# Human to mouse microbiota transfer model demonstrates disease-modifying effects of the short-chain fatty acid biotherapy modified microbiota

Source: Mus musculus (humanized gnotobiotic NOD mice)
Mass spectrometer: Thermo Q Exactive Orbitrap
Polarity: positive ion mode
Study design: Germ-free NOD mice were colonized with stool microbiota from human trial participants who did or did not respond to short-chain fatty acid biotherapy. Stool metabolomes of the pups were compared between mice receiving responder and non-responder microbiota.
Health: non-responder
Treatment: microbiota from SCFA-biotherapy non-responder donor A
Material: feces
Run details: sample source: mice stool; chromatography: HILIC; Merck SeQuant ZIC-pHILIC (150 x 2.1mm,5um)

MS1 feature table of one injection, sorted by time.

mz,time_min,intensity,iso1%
385.1228,12.41,1.2e6,-
303.1554,12.41,1.1e6,-
336.0669,12.43,4.2e6,15
288.1904,12.43,3.2e6,-
276.0956,12.43,3.1e6,-
413.1551,12.43,2.1e6,-
284.1250,12.43,1.5e6,-
430.1569,12.43,1.1e6,-
311.1605,12.43,1.1e6,-
234.1343,12.44,4.3e6,-
226.0714,12.44,3.8e6,-
262.0927,12.44,2.3e6,-
211.1066,12.44,1.8e6,-
279.1191,12.44,1.5e6,-
309.1295,12.44,1.4e6,-
375.2243,12.44,1.4e6,-
951.6203,12.44,1.2e6,-
232.1296,12.46,4.5e6,-
328.1389,12.46,3.1e6,-
345.1299,12.46,2.6e6,-
391.1731,12.46,1.3e6,-
372.1434,12.46,1.3e6,-
195.0766,12.46,1.1e6,-
248.1496,12.47,1.6e6,-
309.1085,12.47,1.1e6,-
152.0570,12.49,2.9e6,-
222.1341,12.49,2.4e6,-
323.1606,12.49,2.1e6,-
180.1023,12.49,2.0e6,-
298.1147,12.49,1.4e6,-
358.1495,12.49,1.1e6,-
351.1554,12.49,1.1e6,-
401.7130,12.49,1.1e6,-
346.1495,12.49,1.1e6,-
253.1551,12.51,2.6e6,-
152.0766,12.51,1.9e6,-
291.1195,12.51,1.5e6,-
476.3292,12.51,1.3e6,-
329.1835,12.51,1.2e6,-
402.1514,12.51,1.1e6,-
385.1604,12.51,1.1e6,-
214.0717,12.52,3.7e6,-
306.1585,12.52,2.1e6,-
307.0921,12.52,1.1e6,-
382.1976,12.52,1.0e6,-
228.1345,12.52,1.0e6,-
189.0739,12.54,4.4e6,-
408.1702,12.54,2.0e6,-
116.1031,12.54,1.5e6,-
331.1854,12.54,1.5e6,-
366.1311,12.54,1.3e6,-
314.2081,12.54,1.2e6,-
363.1770,12.54,1.2e6,-
199.0706,12.54,1.2e6,-
302.0857,12.54,1.2e6,-
318.1672,12.54,1.1e6,-
254.1239,12.54,1.0e6,-
271.1018,12.55,3.1e6,-
244.1296,12.55,2.0e6,-
245.1499,12.55,1.2e6,-
295.1654,12.55,1.1e6,-
661.3623,12.55,1.0e6,-
361.2085,12.57,1.4e6,-
167.0820,12.57,1.1e6,-
430.1945,12.57,1.0e6,-
222.0977,12.58,4.0e6,-
185.0876,12.58,1.7e6,-
273.0018,12.58,1.4e6,-
379.1717,12.60,1.5e6,-
359.1625,12.60,1.3e6,-
427.2449,12.61,1.4e6,-
339.6644,12.61,1.2e6,-
116.0820,12.63,4.6e6,-
224.0558,12.63,3.2e6,-
116.0878,12.63,1.9e6,-
246.0377,12.63,1.9e6,-
383.1518,12.63,1.3e6,-
367.1868,12.63,1.2e6,-
168.0659,12.63,1.1e6,-
231.1343,12.64,5.2e6,-
268.0930,12.64,2.3e6,-
367.1507,12.64,2.0e6,-
322.1884,12.64,1.4e6,-
365.1433,12.64,1.1e6,-
219.1069,12.64,1.1e6,-
436.1924,12.64,1.1e6,-
176.1285,12.66,5.0e6,-
173.0926,12.66,4.2e6,-
592.8004,12.66,1.2e6,-
117.0682,12.67,4.0e6,-
362.1758,12.67,3.0e6,-
450.1239,12.67,2.9e6,-
224.0922,12.67,2.9e6,-
472.2808,12.67,2.0e6,-
341.1345,12.67,2.0e6,-
200.1764,12.67,1.4e6,-
377.1558,12.67,1.3e6,-
411.1741,12.67,1.3e6,-
247.1656,12.67,1.3e6,-
338.0832,12.67,1.1e6,-
116.0776,12.69,4.9e6,-
138.0527,12.69,2.9e6,-
116.0388,12.69,2.6e6,-
284.0991,12.69,2.4e6,-
308.1610,12.69,1.6e6,-
278.1537,12.70,3.7e6,-
229.1550,12.70,2.8e6,-
201.0876,12.70,1.7e6,-
116.0516,12.70,1.5e6,-
353.1705,12.70,1.3e6,-
310.1503,12.72,4.1e6,-
332.0762,12.72,3.0e6,-
116.1045,12.72,2.5e6,-
380.1815,12.72,2.3e6,-
219.1343,12.72,1.6e6,-
375.1398,12.73,4.7e6,19
475.3261,12.73,3.9e6,-
287.1333,12.73,2.7e6,-
306.1381,12.73,2.1e6,-
390.1877,12.73,1.7e6,-
422.1657,12.73,1.4e6,-
337.1616,12.73,1.1e6,-
391.1217,12.75,2.8e6,-
701.4940,12.75,2.0e6,-
327.1916,12.75,1.8e6,-
299.1601,12.75,1.5e6,-
274.1494,12.75,1.3e6,-
198.0878,12.76,3.8e6,-
299.1360,12.76,2.3e6,-
375.1767,12.76,2.0e6,-
421.1633,12.76,1.6e6,-
116.0885,12.76,1.5e6,-
303.1556,12.76,1.0e6,-
312.1065,12.76,1.0e6,-
365.1730,12.78,3.3e6,28
257.1373,12.78,2.8e6,29
331.1149,12.78,2.4e6,-
340.1870,12.78,1.2e6,-
116.0360,12.78,1.1e6,-
210.1130,12.79,2.8e6,-
245.1134,12.79,2.5e6,-
189.0876,12.79,2.2e6,-
513.2678,12.79,1.6e6,-
265.1118,12.79,1.1e6,-
262.1181,12.81,1.5e6,-
349.1607,12.81,1.2e6,-
288.2036,12.82,4.3e6,-
143.0818,12.82,2.4e6,-
392.1931,12.82,1.1e6,-
317.2188,12.84,5.2e6,28
292.1394,12.84,4.2e6,-
398.1570,12.84,3.8e6,-
259.0921,12.84,3.2e6,-
226.0824,12.84,1.6e6,-
263.1241,12.84,1.5e6,-
382.1703,12.84,1.1e6,-
186.1130,12.85,4.5e6,-
344.1342,12.85,2.0e6,-
454.7337,12.85,1.8e6,-
391.1874,12.85,1.6e6,-
344.1933,12.85,1.6e6,-
175.0799,12.85,1.5e6,-
389.2397,12.85,1.3e6,-
195.1238,12.85,1.0e6,-
260.1972,12.87,2.7e6,-
286.0910,12.88,4.5e6,-
256.1183,12.88,4.3e6,-
234.0780,12.88,3.3e6,-
410.1663,12.88,2.2e6,-
322.6721,12.88,1.9e6,-
168.9465,12.88,1.3e6,-
321.1302,12.88,1.2e6,-
238.1288,12.88,1.1e6,-
414.1390,12.88,1.1e6,-
285.1440,12.88,1.0e6,-
272.1611,12.90,1.4e6,-
329.0846,12.90,1.0e6,-
199.0832,12.91,4.6e6,-
311.1604,12.91,2.2e6,-
432.1488,12.91,1.8e6,-
356.1554,12.91,1.6e6,-
248.1246,12.91,1.5e6,-
347.1812,12.91,1.3e6,-
188.1035,12.93,3.6e6,-
349.1111,12.93,2.4e6,-
261.1085,12.93,1.3e6,-
393.1877,12.93,1.2e6,-
411.2245,12.93,1.2e6,-
206.0861,12.93,1.0e6,-
129.1024,12.95,2.0e6,-
318.1173,12.95,1.7e6,-
215.1032,12.95,1.7e6,-
163.0718,12.95,1.2e6,-
221.1219,12.96,1.4e6,-
254.1389,12.96,1.0e6,-
161.1309,12.98,4.4e6,-
160.1849,12.98,2.8e6,-
350.0963,12.98,2.1e6,-
346.1115,12.98,2.0e6,-
174.0877,12.98,2.0e6,-
352.1605,12.98,1.9e6,-
297.1190,12.98,1.7e6,-
397.1222,12.98,1.6e6,-
471.1921,12.98,1.5e6,-
275.1360,12.98,1.4e6,-
353.1706,12.98,1.3e6,-
278.1122,12.98,1.2e6,-
201.1238,12.98,1.1e6,-
345.0461,12.98,1.1e6,-
274.1286,12.98,1.0e6,-
160.0798,12.99,3.0e6,-
241.0915,12.99,2.5e6,-
493.1732,12.99,2.2e6,-
332.1933,12.99,1.8e6,-
288.1436,12.99,1.7e6,-
296.1134,12.99,1.6e6,-
147.0442,12.99,1.2e6,-
322.1755,12.99,1.1e6,-
237.1240,12.99,1.1e6,-
227.0645,13.01,2.3e6,-
123.0444,13.01,1.8e6,-
323.0646,13.01,1.8e6,-
350.1452,13.01,1.3e6,-
291.1393,13.01,1.3e6,-
209.1280,13.01,1.2e6,-
474.1589,13.01,1.1e6,-
322.1499,13.01,1.0e6,-
277.0901,13.02,5.1e6,-
161.0923,13.02,2.4e6,-
273.1078,13.02,1.5e6,-
399.1871,13.02,1.3e6,-
254.1242,13.02,1.2e6,-
169.0592,13.02,1.1e6,-
417.1895,13.02,1.0e6,-
203.1032,13.04,4.2e6,-
348.1456,13.04,2.4e6,-
183.0770,13.04,1.2e6,-
168.0640,13.04,1.2e6,-
88.0758,13.04,1.1e6,-
396.1863,13.04,1.1e6,-
177.0881,13.04,1.1e6,-
168.0770,13.04,1.1e6,-
364.1991,13.05,4.9e6,-
282.1199,13.05,4.7e6,-
192.1090,13.05,4.3e6,-
347.1249,13.05,3.2e6,-
202.1080,13.05,3.0e6,-
208.1815,13.05,1.6e6,-
289.1521,13.05,1.6e6,-
147.0768,13.05,1.6e6,-
400.2187,13.05,1.2e6,-
329.1709,13.07,2.0e6,-
309.1414,13.07,1.5e6,-
468.1716,13.07,1.2e6,-
403.1819,13.08,1.7e6,-
316.1386,13.08,1.6e6,-
399.1776,13.08,1.4e6,-
331.1503,13.08,1.1e6,-
319.1003,13.10,4.8e6,-
418.1972,13.10,1.5e6,-
248.0754,13.10,1.2e6,-
442.7149,13.10,1.1e6,-
204.0983,13.11,2.2e6,-
225.0373,13.11,2.0e6,-
231.0978,13.11,2.0e6,-
282.1543,13.11,1.9e6,-
231.1455,13.11,1.5e6,-
100.0758,13.11,1.3e6,-
187.0720,13.11,1.3e6,-
390.1070,13.11,1.3e6,-
298.1021,13.13,1.8e6,-
361.1989,13.13,1.2e6,-
220.0822,13.14,5.3e6,-
400.1718,13.14,2.9e6,-
415.1712,13.14,2.3e6,-
314.1091,13.16,3.5e6,-
311.1239,13.16,2.5e6,-
197.0906,13.16,1.6e6,-
417.1883,13.16,1.3e6,-
300.1205,13.16,1.1e6,-
439.1883,13.16,1.0e6,-
357.1794,13.17,5.1e6,18
188.0358,13.17,2.5e6,-
302.1227,13.17,1.7e6,-
318.1782,13.17,1.7e6,-
230.1391,13.17,1.4e6,-
394.1710,13.17,1.3e6,-
333.1934,13.17,1.1e6,-
287.1241,13.19,5.0e6,-
172.0675,13.19,1.6e6,-
397.1605,13.19,1.5e6,-
430.1575,13.20,1.8e6,-
388.1364,13.20,1.3e6,-
212.0595,13.22,2.3e6,-
302.0869,13.22,2.1e6,-
321.1482,13.22,1.8e6,-
259.1403,13.22,1.5e6,-
367.1504,13.22,1.0e6,-
244.1185,13.23,4.0e6,-
239.1508,13.23,2.6e6,-
301.1521,13.23,2.3e6,-
286.1766,13.25,1.1e6,-
190.1192,13.26,4.4e6,-
336.1294,13.26,1.0e6,-
226.1080,13.29,1.2e6,-
329.1468,13.29,1.1e6,-
203.1397,13.31,3.6e6,-
374.2398,13.31,2.5e6,-
301.1031,13.31,1.9e6,-
418.2295,13.31,1.1e6,-
267.1352,13.32,4.0e6,14
363.1592,13.32,1.3e6,-
331.2095,13.32,1.3e6,-
290.1500,13.32,1.0e6,-
362.1442,13.34,2.8e6,-
253.1552,13.34,2.1e6,-
464.2536,13.34,1.9e6,-
451.1928,13.34,1.3e6,-
380.1818,13.35,3.6e6,-
374.1445,13.35,1.8e6,-
222.1343,13.35,1.6e6,-
256.0935,13.37,1.5e6,-
280.2125,13.37,1.3e6,-
262.1405,13.39,5.2e6,14
194.1030,13.39,4.3e6,-
246.1343,13.39,2.7e6,-
217.1553,13.39,1.7e6,-
450.1240,13.39,1.7e6,-
442.1442,13.39,1.2e6,-
211.6059,13.40,1.0e6,-
310.1141,13.42,4.3e6,-
296.0995,13.42,2.3e6,-
332.0958,13.42,1.9e6,-
289.1392,13.43,3.3e6,-
314.1447,13.43,1.6e6,-
281.1123,13.43,1.5e6,-
347.1574,13.43,1.3e6,-
312.1555,13.43,1.2e6,-
240.1232,13.45,5.2e6,-
319.1505,13.45,2.6e6,-
339.1549,13.45,2.4e6,-
355.1487,13.45,2.3e6,-
351.1307,13.45,2.0e6,-
429.1446,13.45,1.8e6,-
274.1406,13.45,1.1e6,-
255.1460,13.46,2.8e6,-
245.0638,13.46,1.6e6,-
290.1716,13.46,1.1e6,-
340.1596,13.46,1.1e6,-
299.1603,13.46,1.0e6,-
401.2028,13.49,1.4e6,-
444.2770,13.49,1.1e6,-
241.0912,13.51,4.4e6,-
260.1609,13.51,3.6e6,-
211.0584,13.51,2.2e6,-
436.2407,13.51,2.1e6,-
436.1935,13.51,1.3e6,-
370.1975,13.52,3.6e6,-
364.1993,13.52,2.7e6,-
351.1577,13.52,2.5e6,-
292.1540,13.52,1.7e6,-
402.1518,13.54,3.0e6,-
335.1453,13.54,2.3e6,-
333.2139,13.54,1.8e6,-
354.2029,13.54,1.2e6,-
219.1345,13.54,1.1e6,-
214.1191,13.54,1.1e6,-
228.0985,13.55,4.5e6,-
296.1610,13.55,3.0e6,-
375.2238,13.55,2.0e6,-
483.2450,13.55,1.1e6,-
275.1607,13.57,3.3e6,-
323.1832,13.57,3.1e6,-
202.1194,13.57,2.9e6,-
346.1977,13.57,2.5e6,-
365.1537,13.57,2.0e6,-
304.1507,13.58,5.2e6,-
189.1240,13.58,1.9e6,-
361.2085,13.58,1.5e6,-
192.1239,13.58,1.1e6,-
325.1758,13.60,2.5e6,-
417.1909,13.60,1.3e6,-
257.0641,13.60,1.0e6,-
303.2037,13.61,1.5e6,-
433.1825,13.61,1.2e6,-
172.1198,13.61,1.0e6,-
360.2250,13.63,2.7e6,-
399.1377,13.63,2.4e6,-
377.1557,13.64,4.4e6,-
328.1385,13.64,1.7e6,-
284.1253,13.64,1.5e6,-
284.1442,13.66,3.8e6,-
335.1621,13.66,2.1e6,-
254.0778,13.66,1.5e6,-
145.1088,13.66,1.4e6,-
394.1628,13.66,1.4e6,-
305.0777,13.67,1.4e6,-
234.1091,13.67,1.4e6,-
282.1450,13.67,1.3e6,-
164.0923,13.69,4.8e6,-
